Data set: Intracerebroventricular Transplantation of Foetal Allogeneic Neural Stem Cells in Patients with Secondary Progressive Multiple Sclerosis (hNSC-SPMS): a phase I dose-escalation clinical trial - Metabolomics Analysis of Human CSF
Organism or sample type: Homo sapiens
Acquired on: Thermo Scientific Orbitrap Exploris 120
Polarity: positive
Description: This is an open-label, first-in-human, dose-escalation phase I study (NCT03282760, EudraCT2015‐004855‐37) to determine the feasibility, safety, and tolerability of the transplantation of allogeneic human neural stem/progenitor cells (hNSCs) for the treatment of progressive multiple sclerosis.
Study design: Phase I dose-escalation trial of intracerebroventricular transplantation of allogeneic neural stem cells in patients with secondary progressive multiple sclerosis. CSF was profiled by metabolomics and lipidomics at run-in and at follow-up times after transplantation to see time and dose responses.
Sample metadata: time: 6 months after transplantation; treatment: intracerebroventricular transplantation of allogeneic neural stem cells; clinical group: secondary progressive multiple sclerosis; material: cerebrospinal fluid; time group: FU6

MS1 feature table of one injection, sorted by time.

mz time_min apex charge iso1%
289.141 2.33 4.3e5 - -
485.113 2.33 3.7e5 1 30
304.225 2.33 1.6e5 - -
427.089 2.33 1.1e5 - -
282.243 2.33 8.4e4 - -
480.157 2.33 6.9e4 - -
321.240 2.33 4.9e4 - -
464.130 2.33 4.9e4 - -
404.277 2.33 2.9e5 1 21
357.049 2.33 2.6e5 - -
359.241 2.33 2.4e5 - -
354.285 2.33 2.0e5 - -
368.316 2.33 1.9e5 1 23
364.285 2.33 1.3e5 - -
358.048 2.33 6.1e4 - -
628.195 2.34 8.1e5 1 49
429.089 2.34 7.6e5 1 29
644.190 2.34 4.1e5 1 53
371.240 2.34 1.9e5 - -
595.137 2.34 1.6e5 1 48
717.133 2.34 9.9e4 1 50
509.074 2.34 9.4e4 - -
382.071 2.34 7.7e4 2 43
336.251 2.34 7.3e4 - -
328.218 2.34 6.3e4 - -
671.128 2.34 6.0e4 1 52
390.298 2.34 7.6e5 1 23
407.183 2.34 3.9e5 1 26
124.087 2.34 3.7e5 - -
178.068 2.34 2.6e5 - -
121.966 2.34 1.9e5 - -
251.128 2.34 1.1e5 - -
361.558 2.34 6.7e4 - -
449.164 2.34 3.0e5 - -
649.146 2.34 2.0e5 1 51
319.224 2.34 1.9e5 1 22
297.242 2.34 6.8e4 - -
649.125 2.34 5.0e4 1 44
309.206 2.35 4.2e5 - -
367.246 2.35 3.5e5 - -
198.185 2.35 2.3e5 - -
255.193 2.35 1.8e5 - -
332.331 2.35 1.7e5 1 25
393.261 2.35 1.1e5 - -
709.091 2.35 7.7e4 - -
716.194 2.35 7.3e4 1 66
523.252 2.35 6.3e4 - -
388.282 2.35 6.7e5 1 24
280.264 2.35 6.1e5 1 20
442.259 2.35 5.4e5 1 28
85.076 2.35 3.4e5 - -
397.201 2.35 3.3e5 - -
83.060 2.35 2.6e5 - -
366.300 2.35 2.4e5 1 20
440.243 2.35 1.6e5 - -
263.128 2.35 1.1e5 - -
197.154 2.35 1.1e5 - -
435.157 2.35 8.7e4 - -
111.092 2.35 8.4e4 - -
372.882 2.35 8.1e4 - -
407.296 2.35 5.7e4 - -
320.256 2.36 8.7e5 1 17
926.248 2.36 1.4e5 1 72
431.298 2.36 9.4e4 - -
426.343 2.36 4.9e4 - -
209.154 2.36 8.3e5 1 13
113.071 2.36 4.9e5 - -
387.272 2.36 2.9e5 1 17
579.106 2.36 7.7e4 1 48
382.316 2.36 5.9e4 - -
431.917 2.36 5.6e4 - -
352.321 2.36 5.2e4 - -
343.246 2.37 7.9e5 1 19
637.109 2.37 4.8e5 1 47
243.136 2.37 1.6e5 - -
338.290 2.37 1.1e5 - -
319.188 2.37 1.1e5 - -
277.237 2.37 6.0e5 - -
294.264 2.37 5.5e5 - -
249.185 2.37 4.1e5 1 17
795.204 2.37 1.5e5 1 71
211.109 2.37 1.2e5 - -
322.295 2.37 1.1e5 - -
488.873 2.37 7.2e4 - -
431.316 2.37 6.1e4 - -
289.154 2.38 8.3e5 1 12
80.050 2.38 2.6e5 - -
540.890 2.38 1.3e5 - -
330.181 2.38 1.2e5 - -
103.956 2.38 1.2e5 - -
472.902 2.38 1.1e5 - -
312.230 2.38 8.4e4 - -
241.177 2.38 7.6e5 - -
235.169 2.38 4.4e5 - -
219.195 2.38 1.9e5 - -
790.249 2.38 1.0e5 1 74
487.092 2.38 4.2e5 1 32
931.204 2.38 3.8e5 1 90
355.284 2.38 2.6e5 - -
381.261 2.38 1.1e5 - -
